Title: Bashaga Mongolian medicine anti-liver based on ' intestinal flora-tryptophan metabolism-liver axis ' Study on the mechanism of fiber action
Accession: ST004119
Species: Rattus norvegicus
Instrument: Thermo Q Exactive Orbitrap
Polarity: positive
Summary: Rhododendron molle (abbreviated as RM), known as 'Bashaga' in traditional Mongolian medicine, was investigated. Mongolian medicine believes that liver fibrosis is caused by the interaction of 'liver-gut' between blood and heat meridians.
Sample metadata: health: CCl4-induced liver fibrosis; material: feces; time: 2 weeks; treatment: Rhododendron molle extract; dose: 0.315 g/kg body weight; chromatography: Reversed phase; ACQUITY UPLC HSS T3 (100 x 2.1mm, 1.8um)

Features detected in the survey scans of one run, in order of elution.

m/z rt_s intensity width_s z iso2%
446.3987 529 2.4e5 9 - -
356.2663 529 2.3e5 15 - -
302.3052 529 2.2e5 15 - -
403.2459 529 2.1e5 56 - -
177.1638 531 1.9e6 11 1 -
351.2892 531 1.9e6 7 - -
399.2716 531 4.9e5 9 - -
485.3081 531 4.7e5 9 - -
187.1483 531 4.2e5 11 - -
415.2837 531 2.1e5 9 - -
361.2736 534 1.1e6 9 - -
247.1694 534 1.0e6 9 - -
319.2244 534 9.0e5 13 - -
359.2580 534 7.9e5 9 - -
398.2422 534 7.9e5 11 - -
410.3115 534 7.6e5 11 - -
451.3542 534 7.3e5 28 - -
391.3204 534 6.5e5 11 - -
251.1641 534 4.9e5 11 - -
233.1536 534 4.2e5 9 - -
377.3200 534 3.5e5 9 - -
607.4541 534 2.3e5 13 - -
130.1640 534 2.2e5 87 - -
324.3259 534 1.9e5 24 - -
568.3210 536 1.3e6 11 1 -
546.3395 536 1.2e6 9 1 -
285.2787 536 5.8e5 13 - -
330.3001 536 4.1e5 13 - -
151.0754 536 2.5e5 15 - -
515.3189 538 2.4e6 9 1 -
469.2926 538 2.0e6 26 - -
382.3313 538 1.7e6 9 - -
363.2892 538 1.5e6 9 - -
313.2735 538 1.4e6 9 - -
457.3675 538 1.3e6 11 1 -
421.3462 538 1.1e6 9 - -
422.3240 538 1.1e6 9 - -
331.2842 538 9.8e5 11 - -
366.2849 538 8.3e5 9 - -
568.4269 538 8.1e5 46 - -
401.2684 538 7.4e5 9 - -
563.3567 538 6.8e5 11 1 -
422.2427 538 6.4e5 9 - -
305.2473 538 6.3e5 11 - -
345.2785 538 6.0e5 11 - -
433.3313 538 5.9e5 9 - -
412.3654 538 5.8e5 37 - -
323.2579 538 5.6e5 9 - -
541.3741 538 4.8e5 13 - -
510.3637 538 4.3e5 9 - -
400.2606 538 4.2e5 9 - -
491.2742 538 3.4e5 26 - -
191.1066 538 3.3e5 13 - -
457.2932 538 3.2e5 18 - -
239.2368 538 3.1e5 20 - -
314.2687 538 3.1e5 11 - -
205.1224 538 2.6e5 13 - -
130.1537 538 2.6e5 44 - -
377.2643 538 2.4e5 52 - -
166.9908 538 2.0e5 100 - -
428.3237 538 2.0e5 15 - -
296.2584 540 2.3e6 9 - -
490.4255 540 8.2e5 9 - -
286.2740 540 7.5e5 15 - -
456.2752 540 5.3e5 7 - -
395.2406 540 4.5e5 11 - -
201.9757 540 4.2e5 37 - -
371.2402 540 4.1e5 39 - -
775.4378 540 3.3e5 24 - -
284.9108 540 3.0e5 24 - -
579.3874 540 2.9e5 13 - -
271.1151 540 2.1e5 28 - -
203.9712 540 1.9e5 28 - -
445.3678 542 1.8e6 9 1 -
448.3417 542 9.8e5 9 - -
406.2949 542 7.5e5 9 - -
394.1885 542 1.9e5 13 - -
190.0499 545 2.0e6 11 - -
414.3576 545 1.1e6 9 - -
121.0287 545 9.7e5 11 - -
301.1410 545 7.8e5 9 - -
212.1433 545 7.0e5 13 - -
357.2997 545 5.1e5 9 - -
183.1380 545 4.9e5 9 - -
112.5199 545 4.9e5 34 - -
453.3359 545 3.4e5 22 - -
251.2368 545 2.6e5 9 - -
199.1694 547 2.0e6 9 - -
195.1745 547 2.0e6 9 - -
487.3758 547 1.9e6 11 1 -
213.1849 547 1.9e6 9 - -
209.1900 547 1.8e6 11 - -
411.3623 547 1.8e6 37 - -
181.1587 547 1.8e6 9 - -
227.2005 547 1.8e6 9 - -
167.1431 547 1.6e6 9 - -
171.1380 547 1.4e6 9 - -
157.1224 547 1.3e6 9 - -
139.1118 547 1.2e6 9 - -
735.4509 547 1.1e6 6 - -
143.1068 547 8.8e5 9 - -
326.2689 547 6.0e5 11 1 -
326.1961 547 2.8e5 84 - -
395.2770 547 2.7e5 17 - -
185.1537 549 1.7e6 9 - -
205.1952 549 1.6e6 11 - -
249.1848 549 1.5e6 11 - -
263.2005 549 1.4e6 9 - -
267.2682 549 1.3e6 9 - -
301.2736 549 1.1e6 9 - -
195.1382 549 9.9e5 9 - -
245.2262 549 9.6e5 11 - -
109.1016 549 8.7e5 28 - -
647.4485 549 5.7e5 28 1 -
303.2316 549 5.4e5 11 - -
367.3355 549 5.1e5 17 - -
169.1224 549 4.7e5 9 - -
221.1536 549 3.9e5 13 - -
249.2576 549 3.9e5 9 - -
151.1118 549 3.2e5 13 - -
140.9957 549 3.0e5 41 - -
645.4315 549 2.8e5 32 - -
366.2622 549 2.5e5 19 - -
307.2632 549 2.5e5 30 - -
259.2420 549 2.2e5 41 - -
236.1725 549 2.1e5 9 - -
459.3098 549 2.1e5 69 - -
179.1795 549 1.9e5 23 - -
233.2263 549 1.8e5 20 - -
515.2779 551 1.2e6 9 - -
455.3517 551 1.1e6 11 1 -
205.1588 551 9.0e5 11 - -
223.1693 551 8.4e5 11 - -
464.3459 551 8.3e5 9 - -
149.0962 551 7.3e5 34 - -
513.3548 551 6.8e5 11 - -
231.2107 551 5.8e5 13 - -
503.3346 551 5.2e5 17 - -
237.1848 551 4.0e5 9 - -
495.3445 551 3.2e5 32 - -
529.3515 551 2.8e5 13 - -
575.3932 551 2.5e5 13 - -
478.2930 551 2.4e5 15 - -
627.4222 551 2.3e5 24 - -
443.3157 553 2.3e6 9 - -
467.2403 553 1.9e6 7 - -
445.2584 553 1.3e6 7 - -
392.3157 553 1.1e6 9 1 -
413.3047 553 7.6e5 11 - -
285.2422 553 7.2e5 11 - -
453.2978 553 6.8e5 11 - -
215.1794 553 5.2e5 22 - -
306.2790 553 4.4e5 19 - -
542.4259 553 3.7e5 9 - -
419.3521 553 3.7e5 17 - -
265.1797 553 3.3e5 11 - -
189.1273 553 2.9e5 24 - -
329.2685 553 2.5e5 11 - -
251.2004 553 2.5e5 22 - -
554.4186 553 2.2e5 15 - -
117.9598 553 2.0e5 111 - -
384.2378 553 1.8e5 113 - -
200.2292 555 6.1e5 24 - -
644.4570 555 4.6e5 13 - -
447.3466 555 3.7e5 30 - -
421.3107 555 2.4e5 11 - -
571.4304 555 2.2e5 11 - -
832.5251 555 2.0e5 9 - -
450.3577 558 2.3e6 13 1 -
353.2671 558 1.7e6 11 - -
431.3350 558 1.6e6 6 - -
293.2109 558 1.2e6 11 - -
524.3709 558 1.1e6 11 - -
397.3102 558 1.1e6 15 1 -
600.4316 558 9.4e5 8 - -
313.2733 558 8.5e5 11 - -
454.3739 558 7.7e5 9 - -
325.2372 558 6.5e5 13 - -
678.4780 558 6.5e5 11 - -
307.2267 558 6.5e5 9 - -
347.2190 558 5.9e5 9 - -
459.3291 558 4.1e5 9 - -
633.4691 558 3.4e5 9 - -
505.3500 558 2.1e5 23 - -
157.1223 560 2.4e6 8 - -
139.1118 560 2.3e6 8 - -
118.0654 560 2.1e6 13 - -
541.3342 560 2.0e6 13 1 -
143.1067 560 1.9e6 8 - -
427.3204 560 1.9e6 8 1 -
396.2042 560 1.8e6 11 - -
223.2055 560 1.6e6 8 - -
241.2160 560 1.5e6 8 - -
121.1014 560 1.5e6 15 - -
129.0912 560 1.3e6 8 - -
125.0963 560 1.3e6 8 - -
444.3098 560 1.2e6 8 - -
357.2996 560 1.0e6 8 - -
199.2057 560 8.9e5 13 - -
481.2924 560 8.6e5 11 - -
349.2946 560 8.2e5 11 - -
123.1171 560 7.8e5 23 - -
437.2210 560 7.7e5 17 - -
305.2684 560 7.7e5 8 - -
394.2710 560 7.2e5 6 - -
115.0756 560 6.9e5 8 - -
111.0808 560 6.7e5 15 - -
137.1325 560 6.4e5 8 - -
339.2891 560 6.3e5 13 - -
165.1639 560 6.2e5 11 - -
151.1482 560 6.1e5 11 - -
378.2088 560 6.1e5 8 - -
415.3030 560 6.0e5 11 - -
380.2091 560 5.9e5 8 - -
402.2123 560 5.9e5 6 - -
327.2508 560 5.5e5 15 - -
498.1447 560 5.5e5 11 - -
107.0859 560 5.4e5 17 - -
515.3707 560 4.6e5 13 - -
395.2226 560 4.3e5 17 - -
111.1172 560 4.3e5 6 - -
437.2454 560 3.7e5 11 - -
634.4513 560 3.4e5 8 - -
130.1642 560 3.0e5 41 - -
132.0809 560 2.5e5 21 - -
513.3182 560 2.5e5 19 - -
415.3566 562 1.6e6 28 - -
411.3256 562 1.3e6 13 - -
697.5212 562 9.2e5 6 - -
349.2735 562 8.6e5 17 - -
405.3513 562 5.8e5 15 - -
492.3765 562 5.5e5 11 - -
291.2318 562 3.8e5 17 - -
486.3639 562 3.7e5 11 - -
291.1953 562 3.1e5 13 - -
498.3259 562 2.1e5 30 - -
471.3095 562 1.9e5 15 - -
405.2994 564 1.1e6 13 - -
556.4052 564 1.1e6 8 - -
457.2922 564 1.1e6 11 - -
375.2892 564 7.6e5 17 - -
187.1482 564 5.9e5 11 - -
590.4264 564 4.6e5 8 - -
473.3618 564 4.2e5 36 - -
379.3356 564 4.2e5 13 - -
465.2975 564 3.5e5 23 - -
833.4782 564 2.0e5 11 - -
493.2929 564 2.0e5 17 - -
245.1899 566 2.5e6 9 - -
189.1638 566 2.1e6 11 1 -
203.1794 566 2.0e6 9 1 -
203.1430 566 2.0e6 9 - -
385.3097 566 1.9e6 6 - -
347.2943 566 1.9e6 13 - -
313.2522 566 1.7e6 9 - -
331.2628 566 1.7e6 13 - -
217.1951 566 1.3e6 11 - -
219.1743 566 1.3e6 13 - -
175.1482 566 1.3e6 11 - -
259.2056 566 1.2e6 9 - -
457.3302 566 1.1e6 26 1 -
231.1743 566 1.1e6 15 - -
468.3820 566 1.0e6 9 - -
133.1013 566 8.9e5 11 - -
215.1793 566 8.0e5 11 - -
193.1587 566 7.9e5 11 - -
233.1900 566 7.6e5 13 - -
531.3658 566 7.6e5 17 1 -
173.1326 566 7.0e5 9 - -
159.1169 566 6.4e5 11 - -
145.1012 566 6.1e5 11 - -
345.2784 566 5.7e5 9 - -
338.2687 566 5.5e5 11 - -
465.3341 566 4.7e5 9 - -
119.0858 566 4.7e5 11 - -
191.1431 566 4.2e5 13 - -
271.2055 566 3.9e5 17 - -
481.3287 566 3.9e5 19 - -
131.0856 566 3.8e5 15 - -
263.2005 566 3.5e5 9 - -
273.2212 566 2.9e5 9 - -
241.1950 566 2.8e5 9 - -
174.9568 566 2.7e5 30 - -
559.3967 566 2.4e5 17 - -
643.4171 566 2.4e5 21 - -
237.1847 566 2.1e5 11 - -
512.3790 568 1.1e6 13 1 -
567.4615 568 7.7e5 6 - -
437.3028 568 5.8e5 9 - -
529.3348 568 2.3e5 17 - -
100.0132 568 2.1e5 19 - -
365.2687 570 2.3e6 6 - -
490.3611 570 1.1e6 9 - -
412.2576 570 7.9e5 9 - -
401.3416 570 6.9e5 9 - -
405.3149 570 6.0e5 6 - -
529.3819 570 5.5e5 9 2 -
430.2986 570 2.2e5 15 - -
468.3531 572 2.5e6 9 1 -
354.3186 572 1.4e6 13 1 -
507.3691 572 1.2e6 9 2 -
371.3268 572 1.1e6 9 - -
295.2630 572 7.3e5 17 - -
200.2291 572 6.1e5 13 - -
416.3599 572 5.1e5 26 - -
473.3083 572 4.8e5 11 - -
698.5244 572 4.5e5 19 - -
359.2015 572 4.2e5 15 - -
224.0561 572 4.0e5 9 - -
519.4043 572 3.7e5 32 - -
470.3951 572 3.2e5 13 - -
549.4153 572 2.2e5 15 - -
717.3940 572 1.9e5 21 - -
311.2577 572 1.9e5 32 - -
577.3721 572 1.8e5 9 - -
310.2739 574 2.4e6 9 1 -
499.3236 574 1.3e6 13 - -
485.3563 574 1.3e6 11 2 -
593.3322 574 7.3e5 15 - -
263.1576 574 5.6e5 9 - -
487.8333 574 5.3e5 6 - -
413.3779 574 5.2e5 37 - -
473.3256 574 2.5e5 24 - -
424.3275 577 2.5e6 15 - -
277.2161 577 2.3e6 11 1 -
463.3418 577 1.7e6 11 2 -
433.3674 577 1.3e6 9 - -
347.2191 577 1.2e6 9 - -
309.2785 577 9.0e5 9 - -
429.2819 577 7.5e5 9 - -
307.2267 577 7.2e5 15 - -
325.2371 577 5.8e5 9 - -
465.8206 577 5.4e5 11 - -
293.2585 577 4.0e5 9 - -
908.6494 577 2.8e5 9 - -
359.2942 579 2.2e6 9 - -
343.2215 579 1.9e6 6 - -
394.2038 579 1.6e6 6 - -
412.3419 579 1.6e6 6 - -
434.3239 579 1.4e6 6 - -
141.1274 579 1.4e6 6 - -
235.2420 579 1.4e6 13 - -
457.3670 579 1.3e6 11 1 -
641.4720 579 1.3e6 6 - -
179.1431 579 1.1e6 9 - -
437.2307 579 1.0e6 6 - -
193.1588 579 9.2e5 9 - -
165.1275 579 9.0e5 9 - -
161.1325 579 8.8e5 9 - -
123.1170 579 8.4e5 11 - -
471.3463 579 7.7e5 11 - -
147.1168 579 7.4e5 11 - -
125.1327 579 7.1e5 11 - -
199.1693 579 7.0e5 9 - -
181.1588 579 6.7e5 9 - -
111.1172 579 6.2e5 9 - -
211.1692 579 6.1e5 9 - -
197.1536 579 6.1e5 6 - -
179.1795 579 5.2e5 6 - -
454.8292 579 5.2e5 9 - -
171.1380 579 4.0e5 6 - -
291.2681 579 3.2e5 11 - -
151.1482 579 2.8e5 9 - -
139.1118 579 2.7e5 22 - -
453.3357 581 1.9e6 9 - -
308.2581 581 1.5e6 7 - -
297.2787 581 1.4e6 26 1 -
443.8070 581 1.0e6 9 2 -
546.3530 581 9.4e5 9 - -
864.6241 581 8.1e5 9 - -
432.8161 581 8.1e5 9 - -
441.8314 581 8.1e5 9 - -
363.2883 581 4.6e5 17 - -
509.3837 581 2.3e5 17 - -
327.2892 581 2.0e5 15 - -
380.3004 583 2.0e6 11 1 -
820.5978 583 1.9e6 11 - -
421.3398 583 1.8e6 11 - -
381.3513 583 1.7e6 58 - -
399.3582 583 1.6e6 11 1 -
344.3157 583 1.2e6 11 - -
417.3361 583 9.3e5 13 - -
421.7941 583 7.7e5 11 - -
385.2558 583 7.7e5 11 - -
255.0837 583 7.6e5 7 - -
341.3048 583 7.1e5 15 - -
419.3153 583 6.1e5 9 - -
323.2215 583 5.4e5 9 - -
345.2036 583 4.4e5 13 - -
242.2476 583 4.4e5 15 - -
267.2679 583 3.8e5 15 - -
300.2895 585 1.5e6 7 - -
467.3134 585 6.6e5 11 - -
358.3312 585 4.4e5 11 - -
410.8032 585 4.0e5 11 - -
471.3096 585 3.6e5 11 - -
595.4534 585 3.0e5 9 - -
315.2890 585 2.1e5 15 - -
355.2816 587 1.4e6 9 - -
595.3962 587 8.1e5 7 - -
